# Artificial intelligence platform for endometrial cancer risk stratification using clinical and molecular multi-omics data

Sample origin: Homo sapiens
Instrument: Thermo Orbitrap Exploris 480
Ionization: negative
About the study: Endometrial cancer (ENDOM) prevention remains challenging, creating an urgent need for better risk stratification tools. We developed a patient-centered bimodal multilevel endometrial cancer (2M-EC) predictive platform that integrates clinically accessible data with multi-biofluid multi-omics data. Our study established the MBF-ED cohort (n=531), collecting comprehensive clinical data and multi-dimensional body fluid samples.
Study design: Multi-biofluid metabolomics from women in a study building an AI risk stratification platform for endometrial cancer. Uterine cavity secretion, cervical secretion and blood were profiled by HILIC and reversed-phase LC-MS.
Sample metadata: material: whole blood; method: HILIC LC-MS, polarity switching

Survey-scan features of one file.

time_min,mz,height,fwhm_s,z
1.45,575.468,3.4e7,15,-
1.45,591.463,2.9e7,19,-
1.45,121.030,2.2e7,4,-
1.45,537.416,1.9e7,18,-
1.45,329.233,1.2e7,12,-
1.45,431.317,1.2e7,12,-
1.45,277.217,1.1e7,11,2
1.45,439.343,8.9e6,17,-
1.45,555.442,8.8e6,13,-
1.45,529.426,8.0e6,13,1
1.46,183.030,8.2e8,9,1
1.46,139.040,1.1e8,9,1
1.46,279.233,1.1e8,13,1
1.46,283.264,2.7e7,13,-
1.46,467.375,2.1e7,15,-
1.46,391.286,1.4e7,18,1
1.46,287.231,1.2e7,11,2
1.46,253.217,1.1e7,13,1
1.46,475.380,1.1e7,13,1
1.46,443.317,9.1e6,14,-
1.48,129.056,1.3e7,12,-
1.48,547.437,9.2e6,13,-
1.50,255.233,1.1e8,13,-
1.50,281.249,1.0e8,13,-
1.50,517.390,2.5e7,19,-
1.50,519.406,2.3e7,16,-
1.50,463.343,2.1e7,20,1
1.50,465.359,2.1e7,22,-
1.50,491.375,2.0e7,16,1
1.50,576.472,1.4e7,14,-
1.50,87.009,1.3e7,5,-
1.50,187.134,1.2e7,13,1
1.50,165.056,1.1e7,19,-
1.50,448.352,9.8e6,15,-
1.50,495.406,8.4e6,15,-
1.50,461.328,8.1e6,19,1
1.51,296.236,3.0e7,11,2
1.51,297.244,2.8e7,11,2
1.51,493.390,1.8e7,14,-
1.51,286.223,1.7e7,11,-
1.51,421.333,1.4e7,15,1
1.51,101.061,1.4e7,6,-
1.51,269.213,1.0e7,10,2
1.51,268.205,8.6e6,10,2
1.51,254.623,7.9e6,13,-
1.52,545.421,1.3e7,14,-
1.52,592.466,1.1e7,19,-
1.52,589.447,1.1e7,16,1
1.52,419.317,1.1e7,16,-
1.52,295.228,1.0e7,11,2
1.53,594.482,3.4e7,17,-
1.53,577.484,1.5e7,15,-
1.53,89.024,1.1e7,16,-
1.55,539.432,3.4e7,16,1
1.55,533.385,8.3e6,15,-
1.57,87.009,1.3e8,3,-
1.57,593.479,9.1e7,19,-
1.57,242.176,4.7e7,10,1
1.57,188.072,3.5e7,11,1
1.57,131.071,1.9e7,16,1
1.57,116.929,1.7e7,31,-
1.57,535.401,1.3e7,16,1
1.57,518.393,9.2e6,19,-
1.57,94.981,9.1e6,11,-
1.58,790.539,1.5e7,9,1
1.60,864.576,3.1e7,10,1
1.62,365.270,9.0e6,20,1
1.63,766.539,1.0e7,16,1
1.64,840.576,2.0e7,13,1
1.65,87.009,4.1e8,6,-
1.68,892.570,1.1e7,9,1
1.69,868.570,2.2e7,13,1
1.71,87.009,4.8e8,9,1
1.83,197.032,1.8e7,11,1
1.84,87.009,4.3e8,3,1
1.84,870.584,1.1e7,17,1
1.96,87.009,4.2e8,5,-
2.00,365.270,8.3e6,10,1
2.03,242.176,3.1e7,9,1
2.03,88.012,1.4e7,3,-
2.06,88.012,1.4e7,14,-
2.08,742.539,1.7e7,23,-
2.10,844.570,3.2e7,15,1
2.10,816.576,2.7e7,14,1
2.13,87.009,3.7e8,10,-
2.14,117.056,1.3e7,3,-
2.19,498.290,8.1e6,28,1
2.23,117.056,3.8e7,8,1
2.29,213.017,1.7e7,16,-
2.31,92.928,1.4e7,7,-
2.31,293.055,8.1e6,9,1
2.32,467.375,3.1e7,12,1
2.32,591.463,2.0e7,30,1
2.32,463.343,1.8e7,36,1
2.32,792.531,1.5e7,12,1
2.32,575.468,1.1e7,15,1
2.33,593.479,4.2e7,26,1
2.33,445.333,3.8e7,15,1
2.33,493.391,8.8e6,30,1
2.33,518.393,8.3e6,30,-
2.35,573.453,1.6e7,17,1
2.35,519.406,1.6e7,30,1
2.35,94.925,1.0e7,5,-
2.37,517.390,2.3e7,30,-
2.37,92.928,1.5e7,8,-
2.39,134.895,1.0e7,22,-
2.45,92.928,1.4e7,6,-
2.58,868.562,8.1e6,10,-
2.63,790.540,3.9e7,9,1
2.63,844.563,1.7e7,10,1
2.63,491.375,1.2e7,35,1
2.63,794.569,1.0e7,9,1
2.64,840.531,5.8e7,9,1
2.64,87.009,1.2e7,13,-
2.67,767.542,2.6e7,10,-
2.68,816.531,7.7e7,9,1
2.70,766.539,5.1e7,10,-
2.70,134.895,1.2e7,10,-
2.70,814.515,8.1e6,9,1
2.71,818.538,4.0e7,10,-
2.72,768.553,2.5e7,9,1
2.72,820.559,1.8e7,7,1
2.72,770.569,1.2e7,8,1
2.75,279.039,2.2e8,9,1
2.75,243.062,8.5e7,9,1
2.75,111.020,9.2e6,7,1
2.78,792.531,1.1e8,8,1
2.78,742.539,8.4e7,8,1
2.90,92.928,1.6e7,7,-
2.91,281.055,3.0e7,9,1
2.94,135.031,5.8e8,7,1
2.94,92.025,1.6e7,9,1
2.94,94.925,1.4e7,7,-
2.95,171.008,1.6e7,9,1
2.95,228.028,1.2e7,49,1
2.97,92.928,2.4e7,4,-
2.97,124.991,1.5e7,11,-
2.97,181.000,1.4e7,11,1
2.98,537.416,3.8e7,11,1
2.98,539.432,1.1e7,9,-
2.98,535.401,1.1e7,10,1
2.99,489.359,2.2e7,10,1
2.99,204.067,1.3e7,11,1
2.99,192.067,9.9e6,13,1
3.02,311.223,1.1e7,11,1
3.22,157.037,1.5e7,8,1
3.39,435.134,9.9e6,6,1
3.41,102.020,1.4e7,19,1
3.43,192.067,3.7e7,7,1
3.43,162.839,1.1e7,6,-
3.43,160.842,1.0e7,9,-
3.44,311.223,2.0e7,7,1
3.44,449.255,1.8e7,3,1
3.45,267.124,3.2e7,4,1
3.45,223.134,8.7e6,4,1
3.46,510.253,1.8e7,4,1
3.49,152.002,5.8e8,3,1
3.49,103.040,1.8e8,3,1
3.49,181.051,1.0e8,3,1
3.49,231.078,8.7e7,3,1
3.49,178.051,5.4e7,3,1
3.49,166.018,5.2e7,3,1
3.49,158.082,3.6e7,3,1
3.49,309.207,1.9e7,3,1
3.49,79.957,1.1e7,3,-
3.49,321.136,9.0e6,5,1
3.49,196.029,8.6e6,3,-
3.49,106.981,7.9e6,3,-
3.50,554.303,5.8e7,9,1
3.50,300.040,2.5e7,5,1
3.50,249.044,1.2e7,3,-
3.50,512.269,8.2e6,5,1
3.51,530.302,1.9e8,9,1
3.51,134.895,3.9e7,3,-
3.51,135.031,2.1e7,5,1
3.51,89.024,1.8e7,20,-
3.51,181.029,1.5e7,3,-
3.51,213.017,9.6e6,7,1
3.51,552.310,9.5e6,3,1
3.52,176.039,2.4e7,5,1
3.52,524.278,2.1e7,9,-
3.52,139.985,1.2e7,6,-
3.52,481.352,1.0e7,5,1
3.52,593.479,8.4e6,5,1
3.52,327.181,8.2e6,8,1
3.52,479.338,7.9e6,5,-
3.53,528.309,3.4e7,4,1
3.53,578.302,1.9e7,4,1
3.53,136.892,1.3e7,7,-
3.53,208.065,1.3e7,5,1
3.54,508.341,1.4e8,4,1
3.54,558.335,6.4e7,5,1
3.55,556.318,3.1e7,7,1
3.56,506.326,7.7e7,7,1
3.57,464.315,1.0e7,5,1
3.59,504.310,1.2e8,9,1
3.59,199.038,3.9e7,8,1
3.61,552.309,9.6e6,5,1
3.62,578.303,1.1e7,5,1
3.63,163.061,1.8e7,9,1
